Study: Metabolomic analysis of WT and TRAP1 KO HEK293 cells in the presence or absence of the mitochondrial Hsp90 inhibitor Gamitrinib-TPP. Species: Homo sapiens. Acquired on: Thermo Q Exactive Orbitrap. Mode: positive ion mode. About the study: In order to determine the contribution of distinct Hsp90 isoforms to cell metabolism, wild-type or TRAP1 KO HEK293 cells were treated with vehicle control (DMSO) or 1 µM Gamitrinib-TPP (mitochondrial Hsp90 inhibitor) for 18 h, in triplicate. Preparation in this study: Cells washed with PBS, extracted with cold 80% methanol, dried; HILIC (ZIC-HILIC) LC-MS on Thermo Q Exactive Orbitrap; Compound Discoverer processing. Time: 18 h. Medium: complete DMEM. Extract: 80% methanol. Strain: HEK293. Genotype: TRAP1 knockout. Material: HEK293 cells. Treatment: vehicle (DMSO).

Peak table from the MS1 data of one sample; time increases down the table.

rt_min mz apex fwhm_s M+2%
21.58 185.140 2.0e5 11 -
21.58 91.050 2.0e5 9 -
21.58 225.043 2.0e5 19 -
21.58 118.061 1.9e5 6 -
21.58 145.061 1.9e5 8 -
21.58 132.113 1.9e5 11 -
21.58 134.045 1.9e5 11 -
21.58 175.071 1.8e5 8 -
21.58 109.076 1.8e5 15 -
21.58 148.087 1.7e5 18 -
21.58 135.117 1.7e5 18 -
21.58 142.134 1.7e5 9 -
21.58 146.129 1.6e5 13 -
21.58 98.060 1.6e5 18 -
21.58 104.034 1.5e5 9 -
21.58 115.123 1.5e5 13 -
21.58 88.039 1.5e5 9 -
21.58 123.067 1.4e5 17 -
21.58 100.051 1.4e5 14 -
21.58 141.102 1.3e5 18 -
21.58 259.190 1.3e5 24 -
21.58 72.081 1.3e5 6 -
21.58 181.145 1.3e5 6 -
21.58 146.081 1.2e5 10 -
21.58 248.059 1.2e5 23 -
21.58 131.045 1.2e5 10 -
21.58 141.114 1.2e5 11 -
21.58 131.118 1.2e5 10 -
21.58 177.113 1.2e5 14 -
21.58 171.160 1.2e5 6 -
21.58 155.118 1.1e5 19 -
21.58 98.074 1.1e5 17 -
21.58 215.158 1.1e5 18 -
21.58 188.103 1.1e5 9 -
21.58 200.103 1.1e5 8 -
21.58 202.082 1.1e5 9 -
21.58 72.044 1.1e5 23 -
21.58 192.124 1.0e5 13 -
21.58 206.140 1.0e5 15 -
21.58 70.065 1.0e5 8 -
21.58 143.093 1.0e5 10 -
21.58 76.076 1.0e5 13 -
21.58 169.072 9.8e4 17 -
21.58 195.124 9.7e4 6 -
21.58 218.139 9.4e4 18 -
21.58 199.119 9.4e4 11 -
21.58 148.073 9.0e4 13 -
21.58 185.092 8.7e4 9 -
21.58 127.048 8.6e4 10 -
21.58 173.006 8.6e4 6 -
21.58 150.040 8.5e4 14 -
21.58 210.135 8.4e4 9 -
21.58 176.055 8.4e4 8 -
21.58 190.071 8.4e4 15 -
21.58 92.070 7.6e4 23 -
21.58 180.124 6.7e4 17 -
21.58 183.174 6.7e4 18 -
21.58 150.066 6.4e4 19 -
21.58 172.022 5.8e4 12 -
21.58 158.081 5.8e4 17 -
21.58 180.113 5.8e4 14 -
21.58 208.144 5.4e4 8 -
21.58 180.077 5.4e4 9 -
21.58 96.044 5.4e4 15 -
21.58 195.088 5.3e4 14 -
21.58 208.119 5.2e4 9 -
21.58 147.079 5.1e4 10 -
21.58 182.080 4.9e4 9 -
21.60 130.061 2.7e5 6 -
21.60 130.086 2.5e5 18 -
21.60 132.066 2.5e5 6 -
21.60 141.066 2.5e5 21 -
21.60 154.134 2.5e5 8 -
21.60 170.092 2.3e5 5 -
21.60 168.113 2.2e5 6 -
21.60 166.097 2.2e5 15 -
21.60 173.140 2.1e5 9 -
21.60 171.113 2.1e5 5 -
21.60 160.108 2.1e5 9 -
21.60 172.072 2.1e5 5 -
21.60 177.087 2.0e5 8 -
21.60 142.061 1.9e5 9 -
21.60 184.108 1.8e5 8 -
21.60 148.060 1.7e5 8 -
21.60 157.061 1.7e5 6 -
21.60 172.108 1.6e5 8 -
21.60 157.097 1.6e5 8 -
21.60 175.119 1.6e5 11 -
21.60 157.108 1.5e5 13 -
21.60 158.129 1.5e5 8 -
21.60 212.095 1.5e5 6 -
21.60 197.165 1.5e5 20 -
21.60 169.097 1.4e5 6 -
21.60 160.072 1.4e5 6 -
21.60 170.129 1.4e5 13 -
21.60 120.066 1.3e5 22 -
21.60 147.113 1.3e5 13 -
21.60 186.124 1.3e5 13 -
21.60 182.092 1.2e5 8 -
21.60 174.087 1.2e5 13 -
21.60 171.087 1.2e5 5 -
21.60 127.050 1.2e5 21 -
21.60 155.082 1.1e5 9 -
21.60 185.103 1.1e5 13 -
21.60 190.109 1.1e5 17 -
21.60 158.056 1.0e5 6 -
21.60 173.092 1.0e5 8 -
21.60 141.077 1.0e5 5 -
21.60 183.088 1.0e5 6 -
21.60 171.095 1.0e5 22 -
21.60 159.113 9.9e4 9 -
21.60 144.065 9.9e4 19 -
21.60 181.028 9.6e4 15 -
21.60 197.140 9.5e4 5 -
21.60 171.076 9.1e4 8 -
21.60 154.061 9.0e4 4 -
21.60 139.087 8.2e4 9 -
21.60 194.140 8.0e4 11 -
21.60 187.071 7.9e4 9 -
21.60 162.076 7.6e4 10 -
21.60 168.077 7.5e4 17 -
21.60 186.034 7.5e4 13 -
21.60 193.108 7.1e4 11 -
21.60 209.140 6.5e4 19 -
21.60 201.087 6.5e4 14 -
21.60 148.108 6.4e4 9 -
21.60 193.145 6.1e4 6 -
21.60 137.071 5.7e4 17 -
21.60 194.104 5.6e4 9 -
21.60 196.108 5.0e4 14 -
21.60 183.138 4.7e4 18 -
21.60 160.061 4.6e4 17 -
21.60 172.170 4.5e4 22 -
21.60 184.133 3.7e4 13 -
21.60 149.133 2.3e4 10 -
21.62 126.055 8.3e4 21 -
21.62 124.105 7.0e4 10 -
21.62 187.108 6.8e4 4 -
21.62 170.154 6.3e4 19 -
21.62 151.024 5.5e4 13 -
21.62 138.055 5.0e4 21 -
21.62 172.133 5.0e4 13 -
21.64 136.051 1.3e5 19 -
21.64 124.096 1.3e5 18 -
21.64 125.096 1.1e5 17 -
21.64 117.091 6.8e4 14 -
21.64 140.077 6.3e4 13 -
21.64 167.143 5.7e4 18 -
21.66 139.112 1.5e5 18 -
21.66 144.102 1.2e5 17 -
21.66 176.093 1.0e5 21 -
21.66 141.127 9.3e4 15 -
21.69 149.095 2.3e5 17 -
21.69 132.084 2.3e5 10 -
21.69 101.060 1.8e5 10 -
21.69 78.046 7.0e4 18 -
21.69 123.084 6.8e4 8 -
21.69 114.077 6.8e4 8 -
21.69 116.058 6.1e4 22 -
21.69 142.110 5.4e4 8 -
21.69 139.050 5.3e4 22 -
21.69 95.024 4.2e4 8 -
21.71 97.101 1.8e5 18 -
21.71 113.060 9.7e4 27 -
21.71 87.044 7.3e4 17 -
21.71 157.086 5.8e4 12 -
21.71 140.071 5.6e4 6 -
21.71 133.086 5.4e4 10 -
21.71 143.143 4.9e4 12 -
21.71 138.982 4.7e4 9 -
21.71 126.128 4.5e4 19 -
21.71 151.148 4.2e4 6 -
21.71 179.138 2.2e4 9 -
21.73 131.107 2.6e5 19 -
21.73 82.065 2.1e5 19 -
21.73 142.123 1.7e5 19 -
21.73 136.062 1.6e5 20 -
21.73 171.113 1.5e5 9 -
21.73 86.096 1.5e5 17 -
21.73 97.040 1.4e5 18 -
21.73 123.055 1.4e5 22 -
21.73 109.101 1.3e5 22 -
21.73 229.227 1.3e5 23 -
21.73 219.135 1.3e5 15 -
21.73 99.044 1.3e5 19 -
21.73 132.102 1.2e5 24 -
21.73 264.090 1.1e5 5 -
21.73 137.046 9.9e4 20 -
21.73 188.092 9.5e4 23 -
21.73 113.133 9.4e4 19 -
21.73 323.077 9.4e4 5 -
21.73 128.143 7.2e4 22 -
21.73 170.117 4.1e4 14 -
21.73 97.065 4.1e4 15 -
21.73 159.102 3.1e4 9 -
21.75 221.103 2.1e5 4 -
21.75 300.061 1.7e5 9 -
21.75 220.119 1.6e5 19 -
21.75 81.070 1.6e5 18 -
21.75 154.159 1.6e5 19 -
